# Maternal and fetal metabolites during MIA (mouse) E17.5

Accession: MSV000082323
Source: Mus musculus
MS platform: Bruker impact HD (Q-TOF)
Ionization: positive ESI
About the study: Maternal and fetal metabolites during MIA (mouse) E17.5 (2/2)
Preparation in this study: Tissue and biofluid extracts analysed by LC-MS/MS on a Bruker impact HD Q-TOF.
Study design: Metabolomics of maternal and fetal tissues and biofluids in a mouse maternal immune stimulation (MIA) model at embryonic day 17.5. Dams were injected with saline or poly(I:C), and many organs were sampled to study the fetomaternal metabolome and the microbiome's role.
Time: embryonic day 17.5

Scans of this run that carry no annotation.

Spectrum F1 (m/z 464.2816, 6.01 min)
big peaks, above 50% of base peak: 464.2836
mid-size peaks, 15-50%: 304.1152
small peaks, below 15%: 135.1170 151.0740 177.1238 212.0937 239.1191 339.2661 389.1618 406.1712

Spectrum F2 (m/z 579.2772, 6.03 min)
big peaks, above 50% of base peak: 556.2600
mid-size peaks, 15-50%: 407.2818 502.2263 503.2309 520.2410 536.2385 537.2377 538.2499 554.2443 557.2634

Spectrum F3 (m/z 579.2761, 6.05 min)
big peaks, above 50% of base peak: 556.2618
mid-size peaks, 15-50%: 502.2271 520.2388 536.2329 538.2514 557.2617
small peaks, below 15%: 503.2332 521.2436 554.2460 558.2650

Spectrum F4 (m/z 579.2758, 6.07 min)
big peaks, above 50% of base peak: 556.2615
mid-size peaks, 15-50%: 502.2280 520.2412 538.2532 557.2653
small peaks, below 15%: 503.2350 521.2416 536.2297 537.2308 558.2623

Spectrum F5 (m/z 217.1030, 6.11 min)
big peaks, above 50% of base peak: 217.1044
small peaks, below 15%: 106.0494 113.0986 133.9259 133.9564 153.0245 158.0171 174.9512 190.1148 197.9991

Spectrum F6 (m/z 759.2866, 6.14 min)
big peaks, above 50% of base peak: 297.1240 583.2527 759.2922
mid-size peaks, 15-50%: 299.1324 584.2667
small peaks, below 15%: 120.0768 523.2335 539.2341 643.1485 703.4812

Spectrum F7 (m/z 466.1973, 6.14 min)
big peaks, above 50% of base peak: 466.1981
small peaks, below 15%: 165.0902 225.1012 285.1228 297.1236 343.1249 392.1607 406.1760 407.1779 464.2972

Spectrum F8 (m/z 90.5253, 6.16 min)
big peaks, above 50% of base peak: 87.0035
mid-size peaks, 15-50%: 77.9986
small peaks, below 15%: 88.0028 88.0219

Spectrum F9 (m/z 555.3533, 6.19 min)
big peaks, above 50% of base peak: 357.2786
mid-size peaks, 15-50%: 358.2813 520.3110 552.2948 553.2200
small peaks, below 15%: 126.0217 148.0017 161.1322 473.3340 521.3214

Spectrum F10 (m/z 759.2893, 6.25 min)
big peaks, above 50% of base peak: 299.1376 475.1703 583.2548 759.2876
mid-size peaks, 15-50%: 297.1191 300.1415 476.1793 584.2509
small peaks, below 15%: 184.0746 566.2546

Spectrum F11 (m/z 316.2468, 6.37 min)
big peaks, above 50% of base peak: 316.2494
mid-size peaks, 15-50%: 85.0275
small peaks, below 15%: 144.1057 147.0314 149.0607 156.1447 253.1913 258.1769 298.1640 299.1363

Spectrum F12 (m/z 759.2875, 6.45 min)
big peaks, above 50% of base peak: 759.2871
mid-size peaks, 15-50%: 297.1242 473.1491 583.2536 584.2541
small peaks, below 15%: 227.1123 298.1266 299.1321 671.7250 741.2671

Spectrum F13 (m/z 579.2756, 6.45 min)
big peaks, above 50% of base peak: 536.2387 538.2499 554.2465 556.2633
mid-size peaks, 15-50%: 500.2155 502.2239 518.2267 520.2377 555.2516 557.2536

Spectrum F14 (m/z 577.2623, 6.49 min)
big peaks, above 50% of base peak: 554.2421 556.2588
mid-size peaks, 15-50%: 399.2466 518.2258 520.2428 536.2358 537.2379 538.2465 539.2495 555.2500

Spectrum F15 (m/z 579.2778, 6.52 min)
big peaks, above 50% of base peak: 538.2504
mid-size peaks, 15-50%: 502.2313 539.2553
small peaks, below 15%: 503.2357 520.2404 521.2449 540.2496 556.2609 557.2632 577.2916

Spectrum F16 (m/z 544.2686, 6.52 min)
big peaks, above 50% of base peak: 544.2696
mid-size peaks, 15-50%: 526.2527
small peaks, below 15%: 498.4855 502.2340 508.2415 518.1978 520.2377 538.2490 541.2573 542.2434

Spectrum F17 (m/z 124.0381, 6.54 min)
big peaks, above 50% of base peak: 124.0386
small peaks, below 15%: 78.0332 92.0244 113.9625 117.9542

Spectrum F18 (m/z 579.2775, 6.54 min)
big peaks, above 50% of base peak: 538.2524
mid-size peaks, 15-50%: 502.2289 520.2401 539.2531
small peaks, below 15%: 401.2659 503.2358 521.2408 540.2554 556.2545 577.2979

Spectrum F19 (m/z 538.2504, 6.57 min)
big peaks, above 50% of base peak: 538.2491
mid-size peaks, 15-50%: 502.2277 520.2420
small peaks, below 15%: 121.0972 269.1851 498.4919 503.2287 510.0068 521.2437 536.3509

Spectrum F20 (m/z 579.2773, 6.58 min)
big peaks, above 50% of base peak: 538.2498
mid-size peaks, 15-50%: 502.2285 520.2368 539.2512 556.2629 577.2787
small peaks, below 15%: 503.2362 540.2525 541.2515 557.2632

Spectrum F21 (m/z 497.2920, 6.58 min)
big peaks, above 50% of base peak: 464.2817
mid-size peaks, 15-50%: 465.2866 482.2921
small peaks, below 15%: 126.0196 211.1450 321.2573 339.2685 399.3224 417.3369 497.2918

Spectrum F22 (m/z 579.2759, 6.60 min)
big peaks, above 50% of base peak: 538.2495 577.2761
mid-size peaks, 15-50%: 502.2324 520.2436 539.2605 556.2526 579.2791
small peaks, below 15%: 142.9398 540.2617 556.2895

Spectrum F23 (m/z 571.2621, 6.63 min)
big peaks, above 50% of base peak: 571.2592
mid-size peaks, 15-50%: 130.0528
small peaks, below 15%: 437.2715 453.2808 475.3396 533.1561 535.2326 553.2491 554.2490 569.2990

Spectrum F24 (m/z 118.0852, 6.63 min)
big peaks, above 50% of base peak: 118.0842
small peaks, below 15%: 117.0264 117.9596 118.0499

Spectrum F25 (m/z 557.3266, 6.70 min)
big peaks, above 50% of base peak: 557.3224
mid-size peaks, 15-50%: 145.1015 241.1975 457.3392 475.3332 504.3185 554.2420 555.3055
small peaks, below 15%: 130.0470 439.3198

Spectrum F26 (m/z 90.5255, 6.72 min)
big peaks, above 50% of base peak: 87.0034
mid-size peaks, 15-50%: 77.9993 79.0107 82.9976
small peaks, below 15%: 88.0027

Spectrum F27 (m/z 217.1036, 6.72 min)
big peaks, above 50% of base peak: 217.1043
small peaks, below 15%: 133.9243 135.1147 156.0724 173.9476 174.9516 174.9695 179.0572 183.0062 193.0012

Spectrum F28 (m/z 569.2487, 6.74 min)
big peaks, above 50% of base peak: 569.2491
mid-size peaks, 15-50%: 514.2948
small peaks, below 15%: 183.1157 439.2560 473.3275 515.3050 532.2947 533.3115 551.2327 553.2846

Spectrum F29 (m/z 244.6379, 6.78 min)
big peaks, above 50% of base peak: 233.1288 242.1329
mid-size peaks, 15-50%: 206.1139 215.1191 224.1224
small peaks, below 15%: 81.0681 145.1011 170.0758 197.1057 243.1345

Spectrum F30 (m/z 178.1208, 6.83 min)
big peaks, above 50% of base peak: 178.1221
mid-size peaks, 15-50%: 119.0493
small peaks, below 15%: 91.0531 104.9917 105.0582 115.9756 140.9962 149.0195 158.0191 166.0576

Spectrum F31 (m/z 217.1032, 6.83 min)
big peaks, above 50% of base peak: 217.1042
small peaks, below 15%: 95.0808 98.9757 100.9858 134.8914 139.1126 153.9337 164.1163 172.9731 200.1958

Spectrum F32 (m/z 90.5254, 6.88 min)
big peaks, above 50% of base peak: 77.9981 87.0033
mid-size peaks, 15-50%: 82.9960
small peaks, below 15%: 79.0187 87.0312 87.0517 88.0044

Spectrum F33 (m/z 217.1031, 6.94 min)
big peaks, above 50% of base peak: 98.9753 121.0983 133.9684 142.9513 151.9369 172.9854 175.1071 177.0937 193.0206 211.0300

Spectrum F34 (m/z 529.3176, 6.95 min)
big peaks, above 50% of base peak: 413.3335 493.2985 511.3165
mid-size peaks, 15-50%: 199.1489 203.1843 253.1970 289.2158 293.2213 395.3217 431.3459

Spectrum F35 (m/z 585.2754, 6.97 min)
big peaks, above 50% of base peak: 297.1220 583.2568 585.2758
mid-size peaks, 15-50%: 299.1413
small peaks, below 15%: 238.1088 298.1252 531.2436 541.2383 549.2535 559.2635

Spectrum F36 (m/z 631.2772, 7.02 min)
big peaks, above 50% of base peak: 345.1434
mid-size peaks, 15-50%: 299.1392 346.1416
small peaks, below 15%: 145.0544 180.1000 211.1093 241.1333 539.2435 629.2850 629.3354

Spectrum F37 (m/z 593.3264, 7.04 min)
big peaks, above 50% of base peak: 593.3248
small peaks, below 15%: 85.0285 130.0463 159.1121 363.2921 371.2215 505.2883 572.6375 576.3736 591.3116

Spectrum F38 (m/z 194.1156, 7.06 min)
big peaks, above 50% of base peak: 194.1182
mid-size peaks, 15-50%: 135.0415
small peaks, below 15%: 107.0471 130.9651 152.9610 158.1597 171.0298 177.1033 178.1335 192.0737

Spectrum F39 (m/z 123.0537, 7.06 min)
big peaks, above 50% of base peak: 123.0544
small peaks, below 15%: 79.0145 82.9384 105.0684 106.0267 113.9648

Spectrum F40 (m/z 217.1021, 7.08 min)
big peaks, above 50% of base peak: 217.1040
small peaks, below 15%: 133.9300 144.9892 151.9807 159.0071 174.9559 193.0806 195.0286 199.1071 215.0767

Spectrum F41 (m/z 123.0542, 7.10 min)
big peaks, above 50% of base peak: 123.0553
small peaks, below 15%: 80.0498 95.1007 106.0095 113.9644

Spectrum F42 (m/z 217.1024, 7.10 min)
big peaks, above 50% of base peak: 217.1023
small peaks, below 15%: 98.9740 111.0453 128.1035 174.9693 175.0972 178.0481 178.0839 192.9779 193.0133

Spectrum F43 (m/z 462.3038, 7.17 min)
big peaks, above 50% of base peak: 462.2990
mid-size peaks, 15-50%: 145.0997 190.0894 429.2965 444.2868 446.2924
small peaks, below 15%: 213.1667 371.2553 411.2930 445.3028

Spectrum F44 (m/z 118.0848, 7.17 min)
big peaks, above 50% of base peak: 118.0863
small peaks, below 15%: 76.9322 98.9722

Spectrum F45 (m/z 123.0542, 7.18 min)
big peaks, above 50% of base peak: 123.0539
small peaks, below 15%: 80.0428 95.9536 99.9446 104.0070 113.9600

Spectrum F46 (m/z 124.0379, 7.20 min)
big peaks, above 50% of base peak: 124.0384
small peaks, below 15%: 78.0292 80.0395 84.9608 96.8976 101.0078 113.9624 117.9545

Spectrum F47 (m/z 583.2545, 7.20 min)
big peaks, above 50% of base peak: 583.2579
mid-size peaks, 15-50%: 343.1273
small peaks, below 15%: 184.0722 251.1148 299.1329 344.1377 495.2065 535.0497 555.2150 568.2399

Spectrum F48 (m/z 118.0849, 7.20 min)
big peaks, above 50% of base peak: 118.0867
small peaks, below 15%: 75.9977 76.9319 86.0264

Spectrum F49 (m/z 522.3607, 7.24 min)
big peaks, above 50% of base peak: 504.3515 505.3555 522.3575
mid-size peaks, 15-50%: 109.0962 187.1500 199.1529 365.3206 383.3300 506.3463 507.3384

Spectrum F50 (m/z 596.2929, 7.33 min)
big peaks, above 50% of base peak: 555.2687
mid-size peaks, 15-50%: 556.2753 573.2768
small peaks, below 15%: 519.2388 537.2556 538.2618 557.2674 573.1700 574.2819 575.2705

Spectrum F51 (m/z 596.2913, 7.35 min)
big peaks, above 50% of base peak: 555.2656 573.2773
mid-size peaks, 15-50%: 556.2684 574.2778
small peaks, below 15%: 439.2888 537.2277 557.2726 558.2634 575.2637 596.2904

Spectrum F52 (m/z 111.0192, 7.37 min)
big peaks, above 50% of base peak: 77.9972
mid-size peaks, 15-50%: 78.9979 83.9967 87.0033 88.0053 89.0186 90.0046 96.0102 99.0125 106.0155

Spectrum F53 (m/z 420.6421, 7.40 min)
big peaks, above 50% of base peak: 299.1376
mid-size peaks, 15-50%: 287.1326 307.0734 325.0878 343.1005 409.1332
small peaks, below 15%: 159.1180 301.0854 397.1113 400.1321

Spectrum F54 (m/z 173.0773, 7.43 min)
big peaks, above 50% of base peak: 173.0751
mid-size peaks, 15-50%: 121.0065 131.9294 132.0000 137.9675 157.0078
small peaks, below 15%: 135.9254 148.9922 150.0119 168.9840

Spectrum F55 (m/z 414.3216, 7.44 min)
big peaks, above 50% of base peak: 414.3222
mid-size peaks, 15-50%: 85.0274 119.0825
small peaks, below 15%: 109.0912 135.0820 144.0986 219.1681 281.1400 353.2448 412.3018

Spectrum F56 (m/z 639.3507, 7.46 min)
big peaks, above 50% of base peak: 187.0742
mid-size peaks, 15-50%: 188.0784 363.1084 445.3102 463.3225 464.3262 639.3548
small peaks, below 15%: 131.0898 227.1057 636.3538

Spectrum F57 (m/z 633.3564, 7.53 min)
big peaks, above 50% of base peak: 633.3540
small peaks, below 15%: 130.0498 411.2492 455.3172 459.3449 495.1526 589.2692 590.2689 594.2733 631.3473

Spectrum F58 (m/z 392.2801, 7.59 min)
big peaks, above 50% of base peak: 392.2805
mid-size peaks, 15-50%: 85.0266 119.0822 361.1252 362.7665
small peaks, below 15%: 169.1078 275.0251 282.0397 316.1514 379.2434

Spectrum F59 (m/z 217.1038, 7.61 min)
big peaks, above 50% of base peak: 217.1030
mid-size peaks, 15-50%: 151.9394 158.0111
small peaks, below 15%: 98.9865 134.8829 159.0868 177.0186 193.9057 198.1811 212.9914

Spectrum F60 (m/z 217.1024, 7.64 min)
big peaks, above 50% of base peak: 217.1038
mid-size peaks, 15-50%: 174.9575
small peaks, below 15%: 132.9569 133.9340 133.9636 134.9985 142.9537 151.9411 169.0124 172.9926

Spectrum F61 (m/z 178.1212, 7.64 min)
big peaks, above 50% of base peak: 178.1230
mid-size peaks, 15-50%: 119.0460
small peaks, below 15%: 74.9569 97.0991 132.0050 140.9908 141.0412 148.0847 153.9409 162.0856

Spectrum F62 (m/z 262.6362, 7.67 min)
big peaks, above 50% of base peak: 261.1320
small peaks, below 15%: 105.1094 133.0622 140.9924 160.9945 179.9240 195.1165 202.0315 206.0013 219.9925

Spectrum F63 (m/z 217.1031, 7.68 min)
big peaks, above 50% of base peak: 217.1021
small peaks, below 15%: 110.9694 116.1113 152.9308 166.9898 174.9524 174.9881 177.0032 182.1015 204.0528

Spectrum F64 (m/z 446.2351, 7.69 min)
big peaks, above 50% of base peak: 446.2324
mid-size peaks, 15-50%: 81.0714 96.0739 121.0991 123.0476 135.1191 152.0253 341.1869 351.1089 400.2254

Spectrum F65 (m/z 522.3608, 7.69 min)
big peaks, above 50% of base peak: 504.3541 522.3615
mid-size peaks, 15-50%: 122.0272 201.1632 213.1600 255.2097 273.2213 499.4873 519.3303 520.3304

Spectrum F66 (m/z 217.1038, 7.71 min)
big peaks, above 50% of base peak: 217.1049
mid-size peaks, 15-50%: 133.9252 135.9313
small peaks, below 15%: 133.0218 137.9206 148.0030 151.9397 158.0278 164.0940 196.1195

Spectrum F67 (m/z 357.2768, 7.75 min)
big peaks, above 50% of base peak: 357.2741
mid-size peaks, 15-50%: 215.1861 263.2057
small peaks, below 15%: 85.0634 150.0677 159.1172 163.1537 195.1420 247.1703 261.1801

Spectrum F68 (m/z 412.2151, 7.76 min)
big peaks, above 50% of base peak: 119.0846 164.0370
mid-size peaks, 15-50%: 122.0273 135.0783
small peaks, below 15%: 91.0548 130.0473 165.0400 166.0319 189.1651 249.1877

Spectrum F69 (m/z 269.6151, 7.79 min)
big peaks, above 50% of base peak: 169.0491 236.0912 245.0982
mid-size peaks, 15-50%: 118.9213 136.9292 149.0601 154.9523 160.0499 227.0898 228.9765

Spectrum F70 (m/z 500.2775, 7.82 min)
big peaks, above 50% of base peak: 500.2825
mid-size peaks, 15-50%: 79.0527 172.1224 184.0716 326.2430 359.2523 455.2115 482.2672 498.2584
small peaks, below 15%: 457.2300

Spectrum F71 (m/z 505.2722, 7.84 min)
big peaks, above 50% of base peak: 412.2301 505.2709
mid-size peaks, 15-50%: 413.2327 487.2556
small peaks, below 15%: 179.0467 184.0682 326.2423 384.2381 414.2390 503.3138

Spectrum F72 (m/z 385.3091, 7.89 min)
big peaks, above 50% of base peak: 367.2989 385.3116
mid-size peaks, 15-50%: 239.1791 295.2400 349.2895 368.3044
small peaks, below 15%: 113.0954 201.1674 213.1625 227.1794

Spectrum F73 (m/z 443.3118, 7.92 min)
big peaks, above 50% of base peak: 443.3097
mid-size peaks, 15-50%: 441.3048
small peaks, below 15%: 127.1146 184.0773 208.1230 243.0190 244.0583 344.1620 405.3011 441.1924

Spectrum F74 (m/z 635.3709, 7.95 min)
big peaks, above 50% of base peak: 635.3715
small peaks, below 15%: 85.0289 122.0265 130.0877 144.1005 201.1621 274.1078 443.1324 474.3502 506.3315

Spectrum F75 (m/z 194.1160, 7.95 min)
big peaks, above 50% of base peak: 194.1148
mid-size peaks, 15-50%: 135.0424
small peaks, below 15%: 80.9501 124.1228 128.9787 136.0421 152.9415 152.9698 177.1086 181.0572

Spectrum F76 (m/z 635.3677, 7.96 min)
big peaks, above 50% of base peak: 635.3678
small peaks, below 15%: 143.9969 155.0572 197.1270 207.0002 274.0968 303.1458 334.0375 573.2193 591.1419

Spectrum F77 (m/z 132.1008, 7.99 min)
big peaks, above 50% of base peak: 86.0949
mid-size peaks, 15-50%: 115.9681 132.0980
small peaks, below 15%: 90.0498

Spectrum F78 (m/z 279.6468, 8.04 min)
big peaks, above 50% of base peak: 184.0725 240.1004
mid-size peaks, 15-50%: 81.0719 104.1072 118.9194 124.9986 136.9278 170.9151 210.9591 271.1414

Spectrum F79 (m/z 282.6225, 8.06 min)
big peaks, above 50% of base peak: 136.9305 172.9587 270.1430
mid-size peaks, 15-50%: 104.1047 140.0056 192.9567 228.9773 255.0673 263.1443 265.0518

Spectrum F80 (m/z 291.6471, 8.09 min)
big peaks, above 50% of base peak: 86.0947 95.0465 157.0996 162.9449 184.0685 192.0145 240.0966 252.1640 266.9539 267.9663

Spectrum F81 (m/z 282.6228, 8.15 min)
big peaks, above 50% of base peak: 136.9293 192.9580
mid-size peaks, 15-50%: 118.9166 154.9423 172.9524 210.9692 243.1374
small peaks, below 15%: 143.0735 167.0399 228.9754

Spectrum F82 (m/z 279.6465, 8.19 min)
big peaks, above 50% of base peak: 184.0711
mid-size peaks, 15-50%: 104.1046 105.1054 118.9187 124.9970 136.9300 162.9452
small peaks, below 15%: 181.0233 198.9653 250.1273

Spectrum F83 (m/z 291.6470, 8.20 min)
big peaks, above 50% of base peak: 104.1092 180.9590 184.0723
mid-size peaks, 15-50%: 136.9294 149.0355 155.1036 162.9494 226.0162 228.9808 240.0964

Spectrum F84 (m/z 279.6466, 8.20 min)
big peaks, above 50% of base peak: 104.1057 112.9927 184.0681 240.0970
mid-size peaks, 15-50%: 118.9180 185.0774 210.9668 213.0849 215.9250 240.8245

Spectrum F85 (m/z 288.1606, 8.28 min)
big peaks, above 50% of base peak: 184.0722 240.1001 277.1508
mid-size peaks, 15-50%: 124.9989 136.9299 162.9448 185.0735 268.1459 286.1633
small peaks, below 15%: 118.9174

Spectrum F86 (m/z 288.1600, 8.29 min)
big peaks, above 50% of base peak: 184.0738 240.1018 277.1544
mid-size peaks, 15-50%: 118.9193 135.9243 136.9279 162.9470 240.1395 241.1028 268.1444

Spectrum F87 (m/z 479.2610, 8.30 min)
big peaks, above 50% of base peak: 479.2624
mid-size peaks, 15-50%: 151.9835 241.0322 337.2723
small peaks, below 15%: 85.1041 233.1091 241.0062 295.1982 358.2458 433.2509

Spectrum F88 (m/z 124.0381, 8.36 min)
big peaks, above 50% of base peak: 124.0380
small peaks, below 15%: 80.0494 90.9469 99.9516 115.9596 122.0243

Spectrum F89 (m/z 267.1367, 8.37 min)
big peaks, above 50% of base peak: 136.9298
mid-size peaks, 15-50%: 118.9205 154.9465 192.9589 210.9656 228.9781 256.1260
small peaks, below 15%: 190.9613 193.9617 229.9778

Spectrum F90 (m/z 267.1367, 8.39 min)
big peaks, above 50% of base peak: 136.9305 184.0736
mid-size peaks, 15-50%: 112.9920 118.9172 154.9432 162.9471 172.9499 192.9579 228.9775 246.7242

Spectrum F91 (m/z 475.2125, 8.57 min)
big peaks, above 50% of base peak: 339.2904
mid-size peaks, 15-50%: 308.2959 475.2108
small peaks, below 15%: 135.1131 136.9314 184.0727 192.9585 457.2033 462.3002 472.3406

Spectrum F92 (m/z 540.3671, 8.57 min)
big peaks, above 50% of base peak: 184.0735 540.3669
mid-size peaks, 15-50%: 104.1055
small peaks, below 15%: 124.9989 185.0751 311.2354 339.2895 485.2556 503.1843 522.3550

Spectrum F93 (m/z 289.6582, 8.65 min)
big peaks, above 50% of base peak: 184.0719 240.0981
mid-size peaks, 15-50%: 86.0972 112.8971 135.1142 196.9247 241.1037 256.0153 270.9673 280.1358

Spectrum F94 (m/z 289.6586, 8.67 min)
big peaks, above 50% of base peak: 240.1011
mid-size peaks, 15-50%: 135.1118 181.0249 184.0728 240.0765 242.1094 265.2491 266.9441 280.1256 283.9564

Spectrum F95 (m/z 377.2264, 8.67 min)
big peaks, above 50% of base peak: 184.0731 377.2266
small peaks, below 15%: 83.0837 124.9955 182.9923 198.1435 228.1219 335.8381 358.3320 371.2183

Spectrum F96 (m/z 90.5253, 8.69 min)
big peaks, above 50% of base peak: 87.0029
mid-size peaks, 15-50%: 77.9981 79.0218 82.9958 88.0047
small peaks, below 15%: 78.9988

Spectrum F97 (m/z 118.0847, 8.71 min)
big peaks, above 50% of base peak: 118.0862
small peaks, below 15%: 76.9291 95.0141 98.9849 103.9389

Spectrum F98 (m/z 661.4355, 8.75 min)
big peaks, above 50% of base peak: 229.1537
mid-size peaks, 15-50%: 661.4351
small peaks, below 15%: 184.0727 230.1537 237.9335 362.7733 389.1855 483.3805 658.4040 659.4209

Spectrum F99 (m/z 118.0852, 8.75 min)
big peaks, above 50% of base peak: 118.0854
small peaks, below 15%: 78.9297

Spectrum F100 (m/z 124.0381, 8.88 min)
big peaks, above 50% of base peak: 124.0386
small peaks, below 15%: 83.0586 84.9590 115.9621 116.9696

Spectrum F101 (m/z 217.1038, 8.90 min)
big peaks, above 50% of base peak: 217.1042
mid-size peaks, 15-50%: 195.0989
small peaks, below 15%: 91.0556 135.9312 151.9416 174.9572 175.1011 176.9445 193.0029 194.9911

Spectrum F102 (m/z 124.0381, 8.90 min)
big peaks, above 50% of base peak: 124.0387
small peaks, below 15%: 83.0595 90.9469 96.0476 100.0305 113.9618 115.9433 115.9636 116.9720 122.0165

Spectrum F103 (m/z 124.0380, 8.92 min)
big peaks, above 50% of base peak: 124.0376
small peaks, below 15%: 83.0615 99.9457 102.9957 113.9620 115.9638 116.9702 117.9502 122.0229

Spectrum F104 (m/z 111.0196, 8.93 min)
big peaks, above 50% of base peak: 87.0029 88.0033 97.0080 99.0126
mid-size peaks, 15-50%: 78.9973 82.9963 96.0090 98.0076 106.0111 109.0177

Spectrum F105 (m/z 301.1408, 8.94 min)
big peaks, above 50% of base peak: 301.1426
small peaks, below 15%: 87.0435 202.9919 235.0617 243.1017 253.0770 262.1176 271.1198 279.1011 297.0644

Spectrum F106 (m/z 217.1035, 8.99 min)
big peaks, above 50% of base peak: 217.1029
mid-size peaks, 15-50%: 133.9272
small peaks, below 15%: 97.9897 133.9728 135.9286 143.9614 174.9541 174.9745 175.0448 180.9922

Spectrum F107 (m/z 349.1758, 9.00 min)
big peaks, above 50% of base peak: 349.1805
mid-size peaks, 15-50%: 330.2750
small peaks, below 15%: 136.9315 142.0276 151.0524 174.9119 256.0612 260.8905 298.8967 339.9851

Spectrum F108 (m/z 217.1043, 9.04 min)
big peaks, above 50% of base peak: 217.1031
mid-size peaks, 15-50%: 207.8839
small peaks, below 15%: 85.1012 133.9205 134.9299 153.9320 169.9239 175.0956 210.8736 210.9258

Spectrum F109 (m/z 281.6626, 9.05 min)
big peaks, above 50% of base peak: 240.0969
mid-size peaks, 15-50%: 125.0002 136.9290 156.8930 162.9492 184.0712 192.9591 210.9723 215.9150 240.0397

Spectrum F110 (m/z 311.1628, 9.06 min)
big peaks, above 50% of base peak: 240.0980
mid-size peaks, 15-50%: 184.0741 241.1008 256.0018
small peaks, below 15%: 83.0839 125.0011 187.0367 188.9248 237.9895 291.1694

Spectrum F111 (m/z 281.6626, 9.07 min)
big peaks, above 50% of base peak: 240.0963
mid-size peaks, 15-50%: 109.1006 118.9186 136.9331 154.9390 162.9442 184.0719 185.1384 192.9064 228.9999

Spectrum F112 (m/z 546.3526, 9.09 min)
big peaks, above 50% of base peak: 546.3547
mid-size peaks, 15-50%: 184.0727 207.9983 341.2999 487.2742
small peaks, below 15%: 120.9640 146.9805 342.3046 543.3440 544.3251

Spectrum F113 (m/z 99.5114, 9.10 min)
big peaks, above 50% of base peak: 78.9989 87.0034 88.0060 97.0100
mid-size peaks, 15-50%: 77.9925 89.0016 91.0025 96.0073

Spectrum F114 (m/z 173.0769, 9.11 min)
big peaks, above 50% of base peak: 173.0773
small peaks, below 15%: 90.8991 117.0679 125.9630 130.0018 131.9280 133.9309 150.0199 151.9433 154.9783

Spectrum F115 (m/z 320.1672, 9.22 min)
big peaks, above 50% of base peak: 184.0721 299.6710
mid-size peaks, 15-50%: 136.9282 160.0478 244.0153 291.1723 295.1540 310.6610 315.0195 316.0218

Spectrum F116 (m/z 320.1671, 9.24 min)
big peaks, above 50% of base peak: 104.1068 184.0710 291.1717 299.6769 312.1616 316.0188
mid-size peaks, 15-50%: 83.0822 156.8881 232.0482 282.1701

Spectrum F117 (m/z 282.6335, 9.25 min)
big peaks, above 50% of base peak: 88.0376 136.9291
mid-size peaks, 15-50%: 83.0847 118.9169 154.9424 184.0690 210.9684 211.9626
small peaks, below 15%: 112.9906 192.9594

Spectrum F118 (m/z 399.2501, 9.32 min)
big peaks, above 50% of base peak: 399.2494
small peaks, below 15%: 125.0206 184.0715 195.0258 319.1900 339.2294 345.8739 359.2292 389.2409 390.4187
